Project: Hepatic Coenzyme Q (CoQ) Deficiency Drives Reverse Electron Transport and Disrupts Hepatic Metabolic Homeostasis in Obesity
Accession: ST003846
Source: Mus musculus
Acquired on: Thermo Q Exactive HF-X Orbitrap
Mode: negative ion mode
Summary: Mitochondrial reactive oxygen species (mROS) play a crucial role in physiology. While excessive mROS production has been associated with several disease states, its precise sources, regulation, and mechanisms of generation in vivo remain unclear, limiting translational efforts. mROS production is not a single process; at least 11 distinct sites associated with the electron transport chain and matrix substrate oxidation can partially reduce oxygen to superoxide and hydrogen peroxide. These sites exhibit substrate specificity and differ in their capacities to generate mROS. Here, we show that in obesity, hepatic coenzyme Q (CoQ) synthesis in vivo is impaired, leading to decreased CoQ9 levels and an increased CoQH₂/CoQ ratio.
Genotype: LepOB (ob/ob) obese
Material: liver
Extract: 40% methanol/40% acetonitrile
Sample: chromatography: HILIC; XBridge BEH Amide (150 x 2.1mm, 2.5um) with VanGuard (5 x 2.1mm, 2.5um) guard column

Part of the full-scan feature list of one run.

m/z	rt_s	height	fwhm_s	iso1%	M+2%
386.921	480	3.0e4	43	-	-
334.896	480	2.4e4	41	-	-
204.913	480	2.4e4	43	-	-
468.924	480	1.7e4	25	-	-
228.932	481	1.1e5	44	-	-
362.960	481	4.5e4	46	-	-
267.072	481	4.4e4	10	-	-
196.071	481	4.1e4	8	-	-
370.890	481	2.7e4	43	-	-
236.063	481	1.8e4	8	-	-
256.092	483	4.5e4	10	-	-
376.907	483	3.4e4	24	-	-
103.004	484	1.1e5	16	-	-
213.050	484	2.1e4	13	-	-
169.012	484	1.6e4	16	-	-
114.020	486	1.9e4	16	-	-
174.041	487	5.2e4	11	-	-
113.036	487	2.8e4	17	-	-
153.028	487	2.4e4	14	-	-
784.153	489	9.6e4	6	31	-
391.572	489	5.9e4	6	36	-
806.134	489	2.2e4	6	-	-
324.094	490	1.3e5	9	12	-
134.047	490	4.5e4	8	-	-
116.036	490	2.4e4	9	-	-
94.030	491	1.0e5	8	-	-
144.976	491	3.2e4	20	-	-
156.030	491	2.4e4	9	-	-
99.926	493	1.0e5	20	-	-
146.966	493	6.1e4	9	-	-
343.125	494	5.1e4	6	-	-
307.115	494	4.4e4	7	-	-
276.875	494	3.8e4	10	-	-
417.572	494	3.0e4	6	-	-
235.954	494	1.7e4	24	-	-
313.985	496	2.6e4	11	-	-
395.988	496	2.2e4	8	-	-
208.021	496	2.1e4	7	-	-
255.881	496	1.9e4	13	-	-
448.013	496	1.9e4	7	-	-
379.957	496	1.9e4	7	-	-
359.045	497	1.8e5	7	-	-
290.024	497	9.0e4	8	-	-
353.028	497	8.5e4	5	-	-
326.017	497	8.3e4	7	-	-
147.043	497	8.1e4	5	-	-
231.024	497	7.6e4	7	-	-
332.034	497	5.7e4	8	-	-
221.984	497	5.6e4	5	-	-
399.038	497	5.0e4	5	-	-
408.020	497	4.3e4	8	-	-
273.992	497	4.2e4	7	-	-
355.996	497	3.8e4	8	-	-
261.987	497	2.8e4	5	-	-
202.004	497	2.5e4	5	-	-
273.891	497	2.3e4	7	-	-
431.982	497	2.1e4	8	-	-
389.971	497	2.0e4	7	-	-
266.005	497	1.8e4	5	-	-
273.886	497	1.7e4	11	-	-
225.062	499	1.1e5	7	-	-
243.944	499	8.0e4	5	-	-
145.062	499	8.0e4	12	-	-
284.007	499	4.6e4	7	-	-
366.010	499	4.2e4	7	-	-
140.987	499	3.7e4	25	-	-
488.163	499	3.5e4	5	-	-
174.052	499	3.1e4	5	-	-
435.031	499	3.0e4	5	-	-
372.027	499	2.1e4	7	-	-
182.922	499	2.1e4	33	-	-
349.979	499	2.0e4	8	-	-
664.118	500	1.0e5	7	-	-
288.120	500	5.6e4	6	-	-
335.075	500	5.5e4	6	-	-
404.105	500	3.0e4	8	-	-
181.940	500	1.8e4	21	-	-
220.996	501	8.2e4	58	-	-
141.047	503	3.5e4	31	-	-
140.925	503	2.3e4	9	-	-
141.108	503	2.0e4	9	-	-
230.913	504	1.3e5	7	-	-
71.014	504	1.3e5	7	-	-
215.937	504	1.2e5	7	-	-
236.999	504	1.1e5	7	-	-
232.911	504	6.8e4	7	-	-
154.996	504	6.6e4	7	-	-
328.985	504	5.1e4	36	-	-
341.109	504	5.0e4	12	-	-
230.982	504	4.7e4	5	-	-
72.993	504	4.5e4	7	-	-
312.986	504	3.4e4	5	-	-
388.948	504	3.2e4	5	-	-
218.999	504	3.1e4	51	-	-
215.018	504	3.0e4	5	-	-
276.992	504	2.5e4	5	-	-
332.982	504	2.4e4	19	-	-
390.944	504	2.4e4	5	-	-
194.936	504	2.2e4	5	-	-
161.006	504	1.8e4	4	-	-
221.067	504	1.7e4	8	-	-
334.896	504	1.6e4	30	-	-
394.989	504	1.6e4	5	-	-
201.026	505	1.2e5	62	-	-
228.932	505	6.1e4	35	-	-
362.960	505	5.6e4	36	-	-
346.929	505	5.3e4	35	-	-
310.935	505	5.2e4	32	-	-
401.130	505	4.8e4	9	-	-
219.007	505	4.3e4	69	-	-
345.016	505	3.1e4	32	-	-
294.904	505	2.7e4	32	-	-
116.973	505	2.4e4	67	-	-
434.949	505	2.0e4	30	-	-
122.023	505	1.8e4	14	-	-
526.966	505	1.8e4	29	-	-
216.937	505	1.7e4	8	-	-
132.636	505	1.6e4	9	-	-
133.395	505	1.6e4	9	-	-
132.986	507	7.5e4	9	-	-
428.932	507	3.1e4	36	-	-
386.921	507	2.9e4	34	-	-
304.918	507	2.8e4	38	-	-
220.065	507	2.5e4	5	-	-
463.013	507	2.2e4	36	-	-
452.893	507	2.1e4	34	-	-
568.977	507	1.7e4	17	-	-
387.026	507	1.6e4	33	-	-
133.043	508	6.2e4	5	-	-
263.013	508	3.8e4	36	-	-
254.991	508	3.3e4	5	-	-
486.974	508	2.7e4	36	-	-
410.988	508	2.2e4	34	-	-
352.946	509	4.6e4	32	-	-
368.977	509	3.0e4	34	-	-
376.907	511	2.5e4	31	-	-
392.938	511	2.4e4	20	-	-
510.935	511	1.6e4	31	-	-
333.060	511	1.6e4	7	-	-
144.976	512	2.9e4	27	-	-
204.971	514	1.9e5	39	3	-
351.057	514	6.4e4	6	-	-
188.940	514	5.9e4	39	-	-
355.088	514	2.7e4	15	-	-
160.062	515	9.2e4	6	-	-
196.902	515	5.7e4	10	-	-
274.879	515	3.1e4	19	-	-
352.856	515	2.4e4	21	-	-
214.833	515	2.0e4	18	-	-
198.897	515	1.6e4	34	-	-
88.041	516	8.4e4	11	-	-
200.057	516	3.3e4	6	-	-
126.905	516	2.6e4	18	-	-
229.998	516	2.4e4	11	-	-
114.936	516	2.3e4	4	-	-
214.034	516	2.1e4	11	-	-
134.895	516	2.1e4	29	-	-
203.023	516	1.9e4	63	-	-
273.883	516	1.9e4	9	-	-
212.835	516	1.8e4	17	-	-
312.002	516	1.8e4	11	-	-
276.008	516	1.6e4	8	-	-
247.971	518	1.3e5	11	7	39
236.015	518	5.1e4	11	-	-
154.012	518	4.7e4	12	-	-
386.034	518	1.8e4	6	-	-
158.910	521	1.3e5	13	-	-
78.959	521	7.4e4	7	-	-
110.985	521	6.4e4	8	-	-
232.764	522	1.2e5	10	-	-
230.767	522	8.6e4	10	-	-
234.762	522	7.3e4	10	-	-
203.854	522	1.6e4	36	-	-
304.061	524	1.4e5	45	10	-
256.996	524	1.3e5	46	7	-
338.999	524	9.1e4	39	-	-
322.968	524	8.8e4	40	-	-
381.010	524	8.0e4	38	11	-
404.971	524	5.1e4	38	-	-
439.107	524	4.6e4	7	-	-
146.966	524	4.5e4	16	-	-
305.023	524	4.2e4	38	-	-
444.963	524	3.5e4	35	-	-
374.993	524	3.5e4	45	-	-
181.917	524	2.8e4	35	-	-
236.759	524	2.5e4	10	-	-
159.887	524	2.4e4	16	-	-
468.924	524	2.1e4	32	-	-
216.924	526	1.9e4	29	-	-
421.002	528	3.2e4	38	-	-
558.065	530	1.8e5	6	15	-
404.058	530	1.0e5	5	-	-
258.039	530	5.1e4	5	-	-
808.121	530	2.9e4	5	-	-
428.059	534	1.5e5	7	11	-
272.883	534	9.1e4	22	-	-
368.038	534	7.0e4	7	-	-
134.047	534	6.6e4	7	-	-
510.062	534	5.8e4	6	-	-
307.115	534	4.4e4	9	-	-
